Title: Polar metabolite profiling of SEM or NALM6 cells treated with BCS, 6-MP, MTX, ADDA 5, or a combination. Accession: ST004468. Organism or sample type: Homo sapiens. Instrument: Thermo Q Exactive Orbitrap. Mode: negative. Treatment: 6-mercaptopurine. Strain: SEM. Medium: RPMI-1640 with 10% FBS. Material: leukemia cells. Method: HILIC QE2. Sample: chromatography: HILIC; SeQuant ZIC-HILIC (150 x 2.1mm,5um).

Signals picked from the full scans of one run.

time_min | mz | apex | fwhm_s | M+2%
8.81 | 310.067 | 3.0e5 | 11 | -
8.81 | 223.000 | 2.8e5 | 6 | -
8.81 | 338.062 | 2.7e5 | 12 | -
8.81 | 562.954 | 2.7e5 | 19 | -
8.81 | 114.021 | 2.6e5 | 25 | -
8.83 | 195.052 | 2.7e6 | 10 | -
8.83 | 130.052 | 2.0e6 | 12 | -
8.83 | 311.062 | 1.9e6 | 10 | -
8.83 | 151.005 | 1.2e6 | 6 | -
8.83 | 80.965 | 8.6e5 | 34 | -
8.83 | 117.021 | 8.0e5 | 16 | -
8.83 | 215.057 | 6.7e5 | 16 | -
8.83 | 369.085 | 6.6e5 | 10 | -
8.83 | 179.021 | 5.7e5 | 19 | -
8.83 | 199.983 | 5.4e5 | 28 | -
8.83 | 211.002 | 4.8e5 | 13 | -
8.83 | 139.053 | 4.7e5 | 24 | -
8.83 | 213.982 | 4.1e5 | 26 | -
8.83 | 155.001 | 3.1e5 | 6 | -
8.83 | 162.042 | 3.0e5 | 25 | -
8.83 | 220.047 | 2.9e5 | 13 | -
8.83 | 74.025 | 2.7e5 | 26 | -
8.83 | 118.016 | 2.4e5 | 26 | -
8.83 | 331.088 | 2.3e5 | 9 | -
8.83 | 152.037 | 2.3e5 | 24 | -
8.83 | 181.992 | 2.2e5 | 10 | -
8.83 | 349.998 | 2.1e5 | 12 | -
8.83 | 374.089 | 2.1e5 | 9 | -
8.83 | 233.031 | 2.0e5 | 12 | -
8.83 | 173.046 | 1.9e5 | 19 | -
8.83 | 140.037 | 1.7e5 | 24 | -
8.86 | 337.059 | 2.4e6 | 15 | -
8.86 | 75.009 | 1.3e6 | 22 | -
8.86 | 125.026 | 1.3e6 | 15 | -
8.86 | 171.007 | 1.1e6 | 10 | -
8.86 | 155.036 | 7.0e5 | 15 | -
8.86 | 138.987 | 4.6e5 | 10 | -
8.86 | 259.984 | 3.9e5 | 5 | -
8.86 | 352.057 | 3.8e5 | 9 | -
8.86 | 274.057 | 3.6e5 | 18 | -
8.86 | 110.026 | 3.6e5 | 29 | -
8.86 | 197.023 | 3.5e5 | 9 | -
8.86 | 357.067 | 3.3e5 | 12 | -
8.86 | 252.034 | 3.1e5 | 15 | -
8.86 | 159.031 | 2.9e5 | 13 | -
8.86 | 229.987 | 2.7e5 | 4 | -
8.86 | 258.985 | 2.7e5 | 9 | -
8.86 | 246.062 | 2.5e5 | 9 | -
8.86 | 191.038 | 2.5e5 | 16 | -
8.86 | 186.042 | 2.2e5 | 13 | -
8.86 | 86.025 | 2.2e5 | 24 | -
8.86 | 259.977 | 2.1e5 | 3 | -
8.86 | 293.069 | 1.9e5 | 17 | -
8.86 | 138.003 | 1.9e5 | 13 | -
8.86 | 368.089 | 1.8e5 | 10 | -
8.86 | 110.992 | 1.8e5 | 24 | -
8.86 | 396.971 | 1.7e5 | 18 | -
8.88 | 309.064 | 2.6e6 | 15 | -
8.88 | 353.070 | 6.1e5 | 10 | -
8.88 | 256.096 | 4.3e5 | 11 | -
8.88 | 284.041 | 3.8e5 | 11 | -
8.88 | 380.064 | 3.7e5 | 9 | -
8.88 | 422.144 | 3.6e5 | 9 | -
8.88 | 355.034 | 3.3e5 | 6 | -
8.88 | 317.049 | 2.2e5 | 11 | -
8.88 | 578.949 | 1.8e5 | 20 | -
8.88 | 198.991 | 8.5e5 | 28 | -
8.88 | 169.993 | 7.1e5 | 28 | -
8.88 | 262.057 | 6.8e5 | 12 | -
8.88 | 163.075 | 5.9e5 | 21 | -
8.88 | 143.036 | 5.1e5 | 15 | -
8.88 | 187.023 | 4.4e5 | 9 | -
8.88 | 373.045 | 3.6e5 | 8 | -
8.88 | 144.969 | 3.4e5 | 12 | -
8.88 | 318.096 | 3.4e5 | 12 | -
8.88 | 273.073 | 3.4e5 | 11 | -
8.88 | 251.077 | 3.2e5 | 11 | -
8.88 | 294.083 | 3.2e5 | 11 | -
8.88 | 123.010 | 3.0e5 | 21 | -
8.88 | 139.986 | 2.9e5 | 15 | -
8.88 | 137.026 | 2.9e5 | 12 | -
8.88 | 135.058 | 2.2e5 | 21 | -
8.88 | 295.067 | 2.1e5 | 15 | -
8.88 | 116.037 | 1.8e5 | 9 | -
8.90 | 407.083 | 2.3e5 | 16 | -
8.91 | 353.054 | 1.4e6 | 12 | -
8.91 | 164.986 | 6.8e5 | 9 | -
8.91 | 308.067 | 6.5e5 | 15 | -
8.91 | 336.063 | 5.6e5 | 15 | -
8.91 | 124.000 | 4.9e5 | 12 | -
8.91 | 280.029 | 4.7e5 | 11 | -
8.91 | 157.125 | 4.1e5 | 23 | -
8.91 | 154.063 | 4.0e5 | 21 | -
8.91 | 469.101 | 2.9e5 | 12 | -
8.91 | 156.014 | 2.4e5 | 9 | -
8.91 | 122.026 | 2.1e5 | 26 | -
8.91 | 381.084 | 1.9e5 | 13 | -
8.91 | 269.014 | 1.8e5 | 13 | -
8.93 | 94.981 | 2.1e6 | 16 | -
8.93 | 151.005 | 1.9e6 | 13 | -
8.93 | 439.090 | 1.7e6 | 7 | 4
8.93 | 247.046 | 1.4e6 | 8 | -
8.93 | 438.094 | 4.6e5 | 6 | -
8.93 | 193.036 | 3.3e5 | 16 | -
8.93 | 136.042 | 3.2e5 | 24 | -
8.93 | 229.036 | 3.2e5 | 8 | -
8.93 | 143.109 | 3.0e5 | 9 | -
8.93 | 382.068 | 2.9e5 | 13 | -
8.93 | 255.992 | 2.6e5 | 12 | -
8.93 | 172.026 | 2.6e5 | 24 | -
8.93 | 92.047 | 2.4e5 | 15 | -
8.93 | 377.084 | 2.4e5 | 15 | -
8.93 | 200.998 | 2.0e5 | 25 | -
8.93 | 199.171 | 1.9e5 | 15 | -
8.95 | 372.023 | 5.1e5 | 12 | -
8.95 | 334.078 | 2.0e6 | 16 | -
8.95 | 101.025 | 1.8e6 | 18 | -
8.95 | 291.072 | 1.6e6 | 20 | -
8.95 | 383.064 | 1.1e6 | 16 | 6
8.95 | 563.950 | 1.1e6 | 22 | -
8.95 | 377.054 | 4.7e5 | 8 | -
8.95 | 287.041 | 4.5e5 | 16 | -
8.95 | 382.080 | 3.6e5 | 16 | -
8.95 | 109.042 | 2.5e5 | 25 | -
8.95 | 428.095 | 2.3e5 | 7 | -
8.95 | 355.052 | 2.3e5 | 13 | -
8.95 | 378.067 | 2.1e5 | 13 | -
8.95 | 167.000 | 2.0e5 | 15 | -
8.95 | 367.069 | 1.9e5 | 10 | -
8.95 | 364.069 | 1.9e5 | 13 | -
8.95 | 106.997 | 1.8e5 | 25 | -
8.95 | 81.046 | 1.8e5 | 19 | -
8.98 | 168.055 | 2.7e5 | 12 | -
9.00 | 307.048 | 6.6e5 | 14 | -
9.00 | 321.081 | 5.4e5 | 14 | -
9.00 | 419.064 | 4.9e5 | 10 | -
9.00 | 271.057 | 3.9e5 | 16 | -
9.00 | 377.073 | 3.8e5 | 9 | -
9.00 | 320.965 | 3.5e5 | 19 | -
9.00 | 170.019 | 3.5e5 | 13 | -
9.00 | 98.025 | 2.6e5 | 24 | -
9.00 | 325.998 | 2.2e5 | 19 | -
9.03 | 435.079 | 2.5e6 | 19 | 5
9.03 | 168.014 | 2.0e6 | 13 | -
9.03 | 335.062 | 1.7e6 | 13 | -
9.03 | 130.016 | 1.2e6 | 31 | -
9.03 | 169.063 | 8.7e5 | 16 | -
9.03 | 133.042 | 7.0e5 | 12 | -
9.03 | 145.022 | 3.0e5 | 9 | -
9.03 | 564.952 | 2.5e5 | 21 | -
9.03 | 401.057 | 2.5e5 | 18 | -
9.03 | 274.972 | 2.3e5 | 17 | -
9.03 | 266.088 | 2.2e5 | 25 | -
9.03 | 115.078 | 1.6e5 | 25 | -
9.05 | 343.042 | 2.2e6 | 17 | -
9.05 | 465.070 | 3.5e5 | 9 | -
9.05 | 144.032 | 2.7e5 | 16 | -
9.05 | 379.033 | 2.5e5 | 9 | -
9.05 | 164.058 | 1.7e5 | 13 | -
9.05 | 407.064 | 1.6e5 | 10 | -
9.07 | 409.044 | 5.0e5 | 10 | -
9.07 | 445.043 | 1.8e5 | 9 | -
9.08 | 346.056 | 6.9e5 | 11 | -
9.08 | 168.044 | 4.1e5 | 10 | -
9.08 | 390.037 | 3.1e5 | 9 | -
9.08 | 408.060 | 2.9e5 | 10 | -
9.08 | 345.028 | 2.3e5 | 9 | -
9.08 | 333.028 | 2.2e5 | 9 | -
9.08 | 166.055 | 2.2e5 | 19 | -
9.08 | 142.016 | 1.9e5 | 25 | -
9.08 | 185.113 | 1.8e5 | 21 | -
9.08 | 362.042 | 1.8e5 | 10 | -
9.10 | 391.033 | 9.6e5 | 10 | -
9.10 | 363.038 | 5.8e5 | 9 | -
9.10 | 662.104 | 1.9e6 | 10 | -
9.10 | 540.054 | 1.5e6 | 9 | -
9.10 | 212.076 | 1.3e6 | 25 | -
9.10 | 149.037 | 4.8e5 | 13 | -
9.10 | 276.072 | 4.3e5 | 14 | -
9.10 | 363.057 | 4.1e5 | 11 | -
9.10 | 171.031 | 4.0e5 | 12 | -
9.10 | 121.042 | 3.3e5 | 9 | -
9.10 | 76.970 | 3.1e5 | 22 | -
9.10 | 91.022 | 2.9e5 | 24 | -
9.10 | 155.994 | 2.8e5 | 22 | -
9.10 | 348.063 | 2.7e5 | 7 | -
9.10 | 341.073 | 2.2e5 | 7 | -
9.10 | 188.021 | 1.8e5 | 7 | -
9.12 | 349.059 | 1.3e6 | 7 | -
9.12 | 429.048 | 2.7e5 | 8 | -
9.13 | 71.014 | 2.0e6 | 19 | -
9.13 | 89.024 | 1.4e6 | 35 | -
9.13 | 449.075 | 7.4e5 | 6 | -
9.13 | 383.986 | 6.7e5 | 10 | -
9.13 | 317.032 | 4.8e5 | 6 | -
9.13 | 303.466 | 4.7e5 | 14 | -
9.13 | 263.041 | 4.6e5 | 16 | -
9.13 | 390.049 | 3.5e5 | 7 | -
9.13 | 280.067 | 3.4e5 | 9 | -
9.13 | 421.062 | 2.6e5 | 6 | -
9.13 | 153.021 | 2.3e5 | 10 | -
9.13 | 333.047 | 2.3e5 | 13 | -
9.13 | 456.025 | 2.2e5 | 14 | -
9.13 | 346.047 | 1.8e5 | 4 | -
9.13 | 281.470 | 1.7e5 | 10 | -
9.13 | 361.023 | 1.7e5 | 6 | -
9.15 | 374.042 | 2.4e6 | 15 | -
9.15 | 365.036 | 2.4e5 | 10 | -
9.15 | 386.042 | 1.9e5 | 6 | -
9.15 | 192.024 | 2.1e6 | 15 | -
9.15 | 261.062 | 1.1e6 | 14 | -
9.15 | 151.052 | 9.7e5 | 13 | -
9.15 | 199.037 | 9.0e5 | 9 | -
9.15 | 387.038 | 7.5e5 | 7 | 64
9.15 | 203.021 | 7.3e5 | 19 | -
9.15 | 217.036 | 6.8e5 | 9 | -
9.15 | 347.043 | 5.1e5 | 7 | -
9.15 | 369.057 | 4.3e5 | 9 | -
9.15 | 126.021 | 4.3e5 | 12 | -
9.15 | 448.078 | 4.2e5 | 6 | -
9.15 | 392.052 | 4.1e5 | 6 | -
9.15 | 541.057 | 3.9e5 | 8 | -
9.15 | 344.046 | 3.8e5 | 16 | -
9.15 | 350.073 | 2.8e5 | 4 | -
9.15 | 304.068 | 2.4e5 | 6 | -
9.15 | 447.059 | 2.3e5 | 7 | -
9.15 | 259.977 | 2.0e5 | 4 | -
9.15 | 595.921 | 2.0e5 | 4 | -
9.15 | 264.072 | 1.9e5 | 15 | -
9.15 | 522.088 | 1.8e5 | 7 | -
9.15 | 406.070 | 1.8e5 | 4 | -
9.15 | 394.052 | 1.8e5 | 7 | -
9.15 | 391.068 | 1.7e5 | 4 | -
9.15 | 425.094 | 1.6e5 | 6 | -
9.17 | 175.051 | 9.7e5 | 4 | -
9.17 | 359.059 | 7.4e5 | 4 | -
9.17 | 88.988 | 7.4e5 | 15 | -
9.17 | 379.052 | 6.1e5 | 12 | -
9.17 | 114.029 | 4.6e5 | 6 | -
9.17 | 375.055 | 3.9e5 | 4 | -
9.17 | 479.084 | 2.3e5 | 9 | -
9.20 | 217.047 | 2.4e6 | 13 | -
9.20 | 72.993 | 1.1e6 | 16 | -
9.20 | 272.089 | 8.8e5 | 57 | -
9.20 | 608.942 | 5.9e5 | 16 | -
9.20 | 231.052 | 4.4e5 | 10 | -
9.20 | 369.004 | 4.1e5 | 8 | -
9.20 | 380.057 | 3.4e5 | 4 | -
9.22 | 127.053 | 2.0e6 | 13 | -
9.22 | 300.039 | 1.4e6 | 9 | -
9.22 | 389.013 | 9.1e5 | 21 | -
9.22 | 117.021 | 9.1e5 | 19 | -
9.22 | 391.089 | 4.2e5 | 4 | -
9.22 | 230.067 | 3.7e5 | 8 | -
9.22 | 376.006 | 3.7e5 | 4 | -
9.22 | 467.117 | 2.9e5 | 4 | -
9.25 | 353.993 | 1.4e6 | 12 | -
9.25 | 88.012 | 1.3e6 | 19 | -
9.25 | 351.073 | 9.6e5 | 4 | -
9.25 | 359.060 | 5.9e5 | 4 | -
9.25 | 322.022 | 5.0e5 | 9 | -
9.25 | 383.046 | 4.4e5 | 4 | -
9.25 | 351.010 | 3.7e5 | 4 | -
9.27 | 94.981 | 2.9e6 | 22 | -
9.27 | 360.046 | 2.7e6 | 24 | -
9.27 | 86.001 | 2.3e6 | 10 | -
9.27 | 229.977 | 1.6e6 | 13 | -
9.27 | 231.063 | 1.3e6 | 13 | 29
9.27 | 332.075 | 1.1e6 | 11 | -
9.27 | 73.029 | 1.0e6 | 13 | -
9.27 | 393.079 | 6.0e5 | 9 | -
9.27 | 152.990 | 5.3e5 | 35 | -
9.27 | 396.971 | 3.7e5 | 4 | -
9.30 | 182.010 | 2.0e6 | 48 | -
9.30 | 607.939 | 1.8e6 | 19 | -
9.30 | 170.010 | 1.0e6 | 6 | -
9.30 | 317.052 | 3.3e5 | 7 | -
9.32 | 406.009 | 2.0e6 | 28 | -
9.32 | 375.003 | 1.9e6 | 13 | -
9.32 | 83.014 | 1.4e6 | 31 | -
9.32 | 117.009 | 1.3e6 | 22 | -
9.32 | 392.065 | 4.6e5 | 4 | -
9.32 | 609.936 | 4.1e5 | 13 | -
9.32 | 303.036 | 3.6e5 | 4 | -
9.34 | 131.036 | 1.3e6 | 20 | -
9.34 | 253.002 | 1.1e6 | 19 | -
9.37 | 409.099 | 1.7e6 | 32 | -
9.37 | 353.062 | 1.6e6 | 15 | -
9.37 | 115.038 | 7.2e5 | 15 | -
9.37 | 549.058 | 6.2e5 | 20 | -
9.37 | 393.013 | 3.8e5 | 23 | -
9.37 | 503.080 | 3.7e5 | 4 | -
9.37 | 364.052 | 3.7e5 | 4 | -
9.37 | 571.054 | 3.6e5 | 4 | -
9.37 | 445.075 | 3.4e5 | 4 | -
9.39 | 86.001 | 2.3e6 | 13 | -
9.39 | 157.015 | 1.1e6 | 29 | -
9.39 | 234.992 | 9.2e5 | 17 | -
9.39 | 450.090 | 3.7e5 | 4 | -
9.41 | 432.061 | 4.3e5 | 15 | -
9.42 | 348.058 | 5.5e5 | 6 | -
9.42 | 263.041 | 3.9e5 | 4 | -
9.42 | 397.109 | 3.4e5 | 4 | -
9.42 | 382.062 | 3.3e5 | 4 | -
9.42 | 375.016 | 2.7e5 | 4 | -
9.44 | 131.047 | 1.3e6 | 13 | -
9.44 | 130.016 | 5.7e5 | 32 | -
9.44 | 141.021 | 5.4e5 | 19 | -
9.44 | 459.088 | 3.6e5 | 7 | -
9.44 | 275.013 | 3.5e5 | 4 | -
9.44 | 423.079 | 3.3e5 | 10 | -
9.44 | 437.020 | 3.3e5 | 7 | -
9.44 | 322.051 | 3.3e5 | 4 | -
9.44 | 534.958 | 3.2e5 | 12 | -
9.44 | 322.078 | 3.0e5 | 4 | -
9.44 | 337.079 | 2.8e5 | 4 | -
9.47 | 112.990 | 1.6e6 | 25 | -
9.47 | 361.047 | 8.1e5 | 19 | -
9.47 | 374.053 | 5.6e5 | 9 | -
9.47 | 242.067 | 4.0e5 | 7 | -
9.47 | 360.093 | 3.5e5 | 4 | -
9.49 | 73.029 | 6.1e5 | 7 | -
9.49 | 291.072 | 6.1e5 | 12 | -
9.49 | 391.088 | 5.7e5 | 19 | -
9.49 | 229.047 | 4.9e5 | 6 | -
9.49 | 328.051 | 3.4e5 | 7 | -
9.49 | 260.993 | 2.9e5 | 4 | -
9.49 | 409.008 | 2.7e5 | 4 | -
9.49 | 373.029 | 2.6e5 | 15 | -
9.49 | 249.025 | 2.4e5 | 4 | -
9.49 | 333.068 | 2.4e5 | 40 | -
9.49 | 277.943 | 2.2e5 | 4 | -
9.49 | 338.093 | 2.2e5 | 4 | -
9.49 | 515.114 | 1.9e5 | 4 | -
9.52 | 128.037 | 2.6e6 | 29 | -
9.52 | 321.046 | 1.8e6 | 25 | -
9.52 | 139.005 | 6.2e5 | 6 | -
9.52 | 155.000 | 5.6e5 | 7 | -
9.52 | 254.991 | 5.1e5 | 6 | -
9.52 | 390.049 | 4.2e5 | 8 | -
9.52 | 231.051 | 4.1e5 | 6 | -
9.52 | 472.055 | 3.5e5 | 30 | -
9.52 | 303.465 | 3.0e5 | 4 | -
9.52 | 366.970 | 2.9e5 | 7 | -
9.52 | 337.041 | 2.8e5 | 4 | -
9.52 | 496.094 | 2.7e5 | 16 | -
9.52 | 273.073 | 2.4e5 | 4 | -
9.52 | 248.050 | 2.4e5 | 12 | -
9.52 | 393.067 | 2.4e5 | 6 | -
9.52 | 465.070 | 1.9e5 | 7 | -
9.52 | 308.062 | 1.8e5 | 4 | -
9.54 | 368.055 | 2.7e6 | 19 | -
9.54 | 327.047 | 2.0e6 | 14 | -
9.54 | 292.067 | 1.2e6 | 19 | -
9.54 | 337.089 | 9.1e5 | 16 | -
9.54 | 339.057 | 7.4e5 | 25 | -
9.54 | 135.058 | 7.4e5 | 10 | -
9.54 | 255.062 | 7.2e5 | 12 | -
9.54 | 345.057 | 6.6e5 | 16 | -
9.54 | 461.074 | 6.6e5 | 9 | -
9.54 | 535.026 | 4.9e5 | 5 | -
9.54 | 222.044 | 4.4e5 | 4 | -
9.54 | 153.021 | 3.8e5 | 19 | -
9.54 | 468.100 | 3.6e5 | 10 | -
9.54 | 259.046 | 3.5e5 | 20 | -
9.54 | 410.103 | 3.4e5 | 27 | -
9.54 | 278.052 | 3.1e5 | 6 | -
9.54 | 321.083 | 2.9e5 | 19 | -
9.54 | 377.043 | 2.3e5 | 13 | -
9.54 | 316.068 | 2.1e5 | 4 | -
9.54 | 507.080 | 2.1e5 | 12 | -
9.54 | 390.998 | 2.1e5 | 10 | -
9.54 | 295.067 | 2.1e5 | 19 | -
9.54 | 362.994 | 2.0e5 | 4 | -
9.54 | 407.013 | 2.0e5 | 31 | -
9.54 | 407.045 | 1.7e5 | 7 | -
9.56 | 489.070 | 2.6e5 | 19 | -
9.56 | 393.048 | 2.1e6 | 16 | -
9.56 | 392.052 | 6.1e5 | 9 | -
9.56 | 359.060 | 4.5e5 | 4 | -
9.56 | 168.014 | 3.9e5 | 20 | -
9.56 | 337.991 | 2.0e5 | 10 | -
9.56 | 248.078 | 1.9e5 | 15 | -
9.56 | 313.036 | 1.8e5 | 4 | -
9.56 | 227.068 | 1.7e5 | 4 | -
9.59 | 247.046 | 1.5e6 | 24 | -
9.59 | 219.052 | 8.5e5 | 12 | -
9.59 | 386.066 | 6.6e5 | 16 | -
9.59 | 369.057 | 5.8e5 | 15 | -
9.59 | 389.084 | 3.7e5 | 11 | -
9.59 | 160.026 | 3.4e5 | 31 | -
9.59 | 389.034 | 3.2e5 | 12 | -
9.59 | 477.069 | 3.1e5 | 6 | -
9.59 | 338.073 | 2.9e5 | 19 | -
9.59 | 143.109 | 2.8e5 | 50 | -
9.59 | 314.052 | 2.3e5 | 12 | -
9.59 | 379.089 | 2.2e5 | 25 | -
9.59 | 505.065 | 2.1e5 | 15 | -
9.59 | 152.036 | 1.7e5 | 6 | -
9.61 | 534.123 | 9.2e5 | 15 | -
